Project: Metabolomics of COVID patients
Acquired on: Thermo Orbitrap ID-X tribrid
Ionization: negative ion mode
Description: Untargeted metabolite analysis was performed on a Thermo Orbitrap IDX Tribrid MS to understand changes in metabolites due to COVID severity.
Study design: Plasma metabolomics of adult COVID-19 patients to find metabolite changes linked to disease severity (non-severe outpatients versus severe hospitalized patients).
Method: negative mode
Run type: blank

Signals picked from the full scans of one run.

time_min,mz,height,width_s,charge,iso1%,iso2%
13.64,430.8523,1.8e4,4,-,-,-
13.64,362.9987,1.8e4,8,-,-,-
13.64,219.9465,1.7e4,4,-,-,-
13.64,212.9930,1.7e4,7,-,-,-
13.64,445.0014,1.6e4,10,-,-,-
13.64,201.0723,1.5e4,7,-,-,-
13.64,582.2227,1.5e4,5,-,-,-
13.64,237.0300,1.4e4,3,-,-,-
13.64,432.9821,1.4e4,3,-,-,-
13.65,334.2427,2.9e4,117,-,-,-
13.65,336.9340,1.9e4,62,-,-,-
13.65,188.9288,1.8e4,5,-,-,-
13.65,249.9582,1.8e4,7,-,-,-
13.65,457.0002,1.7e4,2,-,-,-
13.66,330.8916,1.8e4,15,-,-,-
13.66,358.9133,1.8e4,7,-,-,-
13.66,445.0212,1.6e4,5,-,-,-
13.66,325.8989,1.5e4,8,-,-,-
13.66,185.0777,1.5e4,9,-,-,-
13.66,186.9945,4.1e4,158,-,-,-
13.66,243.1546,1.8e4,17,-,-,-
13.66,104.9848,1.5e4,5,-,-,-
13.66,268.8624,1.4e4,8,-,-,-
13.67,174.9566,2.2e4,7,-,-,-
13.67,142.9785,1.9e4,25,-,-,-
13.67,143.0682,1.7e4,10,-,-,-
13.67,531.0150,1.5e4,4,-,-,-
13.67,462.9917,1.5e4,6,-,-,-
13.67,420.9823,1.4e4,3,-,-,-
13.68,159.0038,1.6e4,13,-,-,-
13.68,301.0020,1.5e4,2,-,-,-
13.68,394.9861,1.3e4,5,-,-,-
13.69,393.1630,2.2e4,60,-,-,-
13.69,287.1072,2.1e4,66,-,-,-
13.69,386.9809,2.0e4,24,-,-,-
13.69,452.9879,1.9e4,22,-,-,-
13.69,510.1940,1.8e4,3,-,-,-
13.69,97.0638,1.7e4,20,-,-,-
13.69,259.1128,2.4e4,173,-,-,-
13.69,317.1169,2.1e4,16,-,-,-
13.69,376.9769,2.0e4,15,-,-,-
13.69,425.9034,1.8e4,5,-,-,-
13.69,340.9765,1.7e4,5,-,-,-
13.69,376.9956,1.7e4,11,-,-,-
13.69,372.9824,1.6e4,12,-,-,-
13.69,295.9475,1.4e4,3,-,-,-
13.70,308.9908,6.8e4,174,-,-,-
13.70,398.8778,2.1e4,19,-,-,-
13.70,335.0258,1.6e4,4,-,-,-
13.70,317.1534,1.4e4,13,-,-,-
13.70,387.8683,1.4e4,6,-,-,-
13.71,261.0101,3.0e4,138,-,-,-
13.71,411.0168,1.8e4,3,-,-,-
13.71,330.9942,1.8e4,5,-,-,-
13.71,447.8995,1.7e4,4,-,-,-
13.71,289.0041,1.6e4,10,-,-,-
13.71,500.9879,1.5e4,6,-,-,-
13.71,326.9810,3.4e4,107,-,-,-
13.71,436.9938,1.7e4,10,-,-,-
13.71,229.1392,1.6e4,8,-,-,-
13.71,103.0379,1.6e4,14,-,-,-
13.71,249.0098,1.6e4,20,-,-,-
13.71,261.1257,1.6e4,7,-,-,-
13.71,393.0076,1.5e4,2,-,-,-
13.71,467.0232,1.5e4,7,-,-,-
13.72,351.0370,2.1e4,41,-,-,-
13.72,551.0208,1.9e4,4,-,-,-
13.72,349.0213,1.9e4,12,-,-,-
13.72,136.9068,1.8e4,3,-,-,-
13.72,376.8857,1.7e4,5,-,-,-
13.72,362.9984,1.5e4,2,-,-,-
13.72,241.1390,1.3e4,4,-,-,-
13.73,208.9796,1.6e4,5,-,-,-
13.73,374.9984,1.6e4,8,-,-,-
13.73,463.0113,1.4e4,3,-,-,-
13.74,339.0003,2.5e4,12,-,-,-
13.74,289.1228,2.1e4,52,-,-,-
13.74,321.0101,2.0e4,11,-,-,-
13.74,132.8649,1.8e4,10,-,-,-
13.74,157.0083,1.6e4,4,-,-,-
13.74,397.1968,1.5e4,5,-,-,-
13.74,201.0722,1.5e4,3,-,-,-
13.74,217.1032,1.4e4,7,-,-,-
13.75,196.9988,3.1e4,90,-,-,-
13.75,445.0013,2.4e4,29,-,-,-
13.75,326.9998,2.3e4,29,-,-,-
13.75,174.9477,2.1e4,15,-,-,-
13.75,306.9953,1.8e4,6,-,-,-
13.75,461.0329,1.7e4,4,-,-,-
13.75,212.9924,1.6e4,5,-,-,-
13.75,392.8866,1.6e4,16,-,-,-
13.75,250.9818,1.4e4,3,-,-,-
13.76,426.8994,2.2e4,8,-,-,-
13.76,301.0045,2.0e4,20,-,-,-
13.76,345.1477,1.9e4,40,-,-,-
13.76,330.9946,1.9e4,18,-,-,-
13.76,114.9873,1.7e4,7,-,-,-
13.76,394.9857,1.5e4,4,-,-,-
13.76,509.1995,1.5e4,3,-,-,-
13.76,219.9465,1.5e4,4,-,-,-
